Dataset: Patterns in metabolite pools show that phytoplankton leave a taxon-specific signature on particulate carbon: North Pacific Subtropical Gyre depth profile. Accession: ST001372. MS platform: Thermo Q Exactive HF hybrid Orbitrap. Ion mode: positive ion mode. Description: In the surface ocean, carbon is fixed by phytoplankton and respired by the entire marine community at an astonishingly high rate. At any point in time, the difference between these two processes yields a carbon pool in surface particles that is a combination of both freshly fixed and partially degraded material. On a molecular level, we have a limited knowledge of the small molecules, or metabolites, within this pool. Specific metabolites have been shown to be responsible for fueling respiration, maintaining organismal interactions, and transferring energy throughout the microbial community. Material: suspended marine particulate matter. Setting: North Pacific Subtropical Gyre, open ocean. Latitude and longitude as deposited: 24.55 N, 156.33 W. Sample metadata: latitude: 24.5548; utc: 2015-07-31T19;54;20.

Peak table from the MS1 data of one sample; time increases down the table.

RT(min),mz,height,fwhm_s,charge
6.51,109.029,1.4e5,2,-
6.51,129.055,8.4e4,1,-
6.51,99.045,6.5e4,3,-
6.51,115.039,6.4e4,2,-
6.51,145.050,6.3e4,2,-
6.51,141.055,3.8e4,1,-
6.51,171.138,3.6e4,5,-
6.51,800.429,4.2e4,9,1
6.52,737.360,3.2e4,9,1
6.52,569.281,2.9e5,3,1
6.52,614.339,1.1e5,3,1
6.52,304.117,4.7e4,3,-
6.54,199.988,4.1e5,5,-
6.54,111.021,2.5e5,4,-
6.54,216.096,6.1e4,11,-
6.54,96.045,5.6e4,3,-
6.54,183.989,5.3e4,5,-
6.54,171.006,4.1e4,336,-
6.54,213.160,3.2e4,27,-
6.57,199.988,3.8e5,3,-
6.58,211.170,4.3e4,5,-
6.60,219.143,3.2e4,3,-
6.61,511.222,5.9e4,3,2
6.62,111.021,2.4e5,2,-
6.62,267.157,3.2e4,3,-
6.63,213.185,3.6e4,4,-
6.63,468.847,3.3e4,2,2
6.64,127.039,4.7e5,2,-
6.64,183.989,4.3e4,3,-
6.64,143.034,3.9e4,3,-
6.65,111.021,2.4e5,5,-
6.65,343.212,8.4e4,3,1
6.67,556.297,5.5e4,3,1
6.67,561.253,4.6e4,2,-
6.67,216.095,4.5e4,15,-
6.68,679.513,2.6e5,2,1
6.68,280.158,1.3e5,3,1
6.68,701.495,9.1e4,2,1
6.68,200.165,8.3e4,7,-
6.68,685.521,7.6e4,2,1
6.68,359.233,6.7e4,3,2
6.68,724.571,6.5e4,2,1
6.68,183.989,3.9e4,3,-
6.68,193.123,3.2e4,5,-
6.69,175.169,1.3e5,3,1
6.69,157.159,9.6e4,3,-
6.69,205.086,6.6e4,3,-
6.72,754.423,4.0e4,10,1
6.72,288.217,1.7e5,3,1
6.72,209.202,4.8e4,52,-
6.73,199.988,3.4e5,4,-
6.74,183.989,3.2e4,3,-
6.75,111.021,2.3e5,5,-
6.75,156.991,1.0e5,3,-
6.77,141.047,1.5e5,3,-
6.77,153.128,3.7e4,5,-
6.77,126.055,3.3e4,3,-
6.77,195.123,1.1e5,5,-
6.79,156.991,1.0e5,2,-
6.79,442.338,6.8e4,9,1
6.81,199.988,3.3e5,3,1
6.81,156.991,1.0e5,2,-
6.81,363.181,3.2e4,4,-
6.82,307.118,1.9e5,3,1
6.82,291.159,6.3e4,3,1
6.82,425.311,3.8e4,9,-
6.84,111.021,2.2e5,4,-
6.85,648.304,8.4e4,3,3
6.85,156.991,1.1e5,2,-
6.87,199.988,3.4e5,3,-
6.87,249.206,1.9e5,5,1
6.87,294.264,7.0e4,5,1
6.87,271.188,2.2e5,5,1
6.88,267.157,3.7e4,3,-
6.88,302.212,1.7e5,3,-
6.88,245.186,1.5e5,3,1
6.88,156.991,1.1e5,2,-
6.88,134.090,6.9e4,2,-
6.88,135.096,3.4e4,2,-
6.90,133.084,6.3e4,3,-
6.90,301.179,3.5e4,3,-
6.90,183.989,3.5e4,6,-
6.90,216.096,5.1e4,18,-
6.91,111.021,2.3e5,3,-
6.92,342.228,3.4e4,3,-
6.94,156.991,1.1e5,4,-
6.94,261.110,2.3e5,3,1
6.94,163.076,1.7e5,3,1
6.94,245.136,1.3e5,3,1
6.94,194.154,4.4e4,6,-
6.95,269.045,3.4e4,5,-
6.96,216.096,5.1e4,7,-
6.96,396.802,4.7e5,2,2
6.96,111.021,2.3e5,2,-
6.96,792.597,4.2e4,2,1
6.96,181.122,3.6e4,7,-
6.99,199.988,3.4e5,3,1
7.00,111.021,2.4e5,2,-
7.00,156.991,1.1e5,3,-
7.01,241.104,3.3e5,3,1
7.01,148.106,9.1e4,3,-
7.01,225.044,7.0e4,3,-
7.01,286.162,3.2e4,3,-
7.02,192.138,2.5e5,3,1
7.02,338.091,1.0e5,5,1
7.02,147.100,5.3e4,3,-
7.03,156.991,1.1e5,4,-
7.03,213.149,6.8e4,3,-
7.03,195.138,6.4e4,4,-
7.03,258.207,4.4e4,3,-
7.03,235.131,3.8e4,3,-
7.03,373.128,3.5e4,5,-
7.03,243.196,3.3e4,12,-
7.04,111.021,2.3e5,3,-
7.06,199.988,3.3e5,4,-
7.06,261.110,4.8e5,3,1
7.06,245.136,2.3e5,3,1
7.06,163.076,2.1e5,3,1
7.06,284.186,4.3e4,3,-
7.07,239.128,1.5e5,3,1
7.07,243.207,6.9e4,2,-
7.07,105.034,3.5e4,4,-
7.08,111.044,4.1e5,2,-
7.08,456.275,2.6e5,3,1
7.08,200.201,1.4e5,3,1
7.08,195.123,1.1e5,15,-
7.08,109.029,6.7e4,2,-
7.08,99.045,5.4e4,2,-
7.08,216.096,4.4e4,3,-
7.08,129.055,3.9e4,3,-
7.09,111.021,2.4e5,3,-
7.10,241.141,4.5e4,3,-
7.10,157.123,5.5e4,3,-
7.10,230.175,4.6e4,4,-
7.10,130.123,3.6e4,3,-
7.12,229.144,3.9e4,3,-
7.13,148.106,8.0e4,3,-
7.13,223.138,5.3e4,3,-
7.13,225.055,3.5e4,3,-
7.14,156.991,1.1e5,3,-
7.14,219.196,4.3e4,3,-
7.14,183.140,3.4e4,4,-
7.15,316.227,5.1e4,3,-
7.16,199.988,3.3e5,6,-
7.16,156.991,1.0e5,3,-
7.17,127.039,3.4e5,2,-
7.17,141.047,1.9e5,3,-
7.17,111.044,1.0e5,2,-
7.17,99.045,6.1e4,2,-
7.17,126.055,5.4e4,2,-
7.17,110.060,4.8e4,2,-
7.17,129.055,4.7e4,2,-
7.17,115.039,4.6e4,2,-
7.18,196.170,4.5e5,3,1
7.18,216.095,4.5e4,16,-
7.19,453.344,1.2e5,2,2
7.19,195.123,1.2e5,7,-
7.21,225.185,3.9e4,30,-
7.21,212.165,4.6e5,2,1
7.21,230.175,3.0e5,2,1
7.21,252.157,7.0e4,3,-
7.21,275.233,6.9e4,3,1
7.21,412.291,4.5e4,9,-
7.21,166.159,3.8e4,3,-
7.21,217.144,3.4e4,3,-
7.22,111.021,2.2e5,3,-
7.22,184.170,6.0e4,3,-
7.23,201.185,3.5e4,3,-
7.24,209.060,4.3e4,3,-
7.26,195.123,9.4e4,3,-
7.26,287.141,7.1e4,3,1
7.27,169.159,6.4e4,4,-
7.27,453.344,3.7e4,3,-
7.27,187.169,3.3e4,6,-
7.28,111.021,2.0e5,2,-
7.29,156.991,1.0e5,4,-
7.30,111.021,2.4e5,2,-
7.31,215.164,5.0e4,3,-
7.31,179.143,3.3e4,4,-
7.32,421.223,7.0e4,3,1
7.32,403.212,6.0e4,3,-
7.32,342.264,2.7e5,3,1
7.32,156.991,1.1e5,4,-
7.33,315.265,4.2e4,3,-
7.34,111.044,4.5e5,2,-
7.34,195.123,1.5e5,3,1
7.34,109.029,1.2e5,2,-
7.34,99.045,1.1e5,2,-
7.34,115.039,1.0e5,2,-
7.34,145.050,7.2e4,3,-
7.34,183.989,3.6e4,5,-
7.35,195.123,1.1e5,4,1
7.35,216.096,5.5e4,15,-
7.35,183.140,4.4e4,3,-
7.35,163.112,3.4e4,4,-
7.36,191.107,5.0e4,3,-
7.36,111.021,2.5e5,6,-
7.37,169.159,4.9e4,5,-
7.37,323.186,3.6e4,3,-
7.37,187.169,3.2e4,4,-
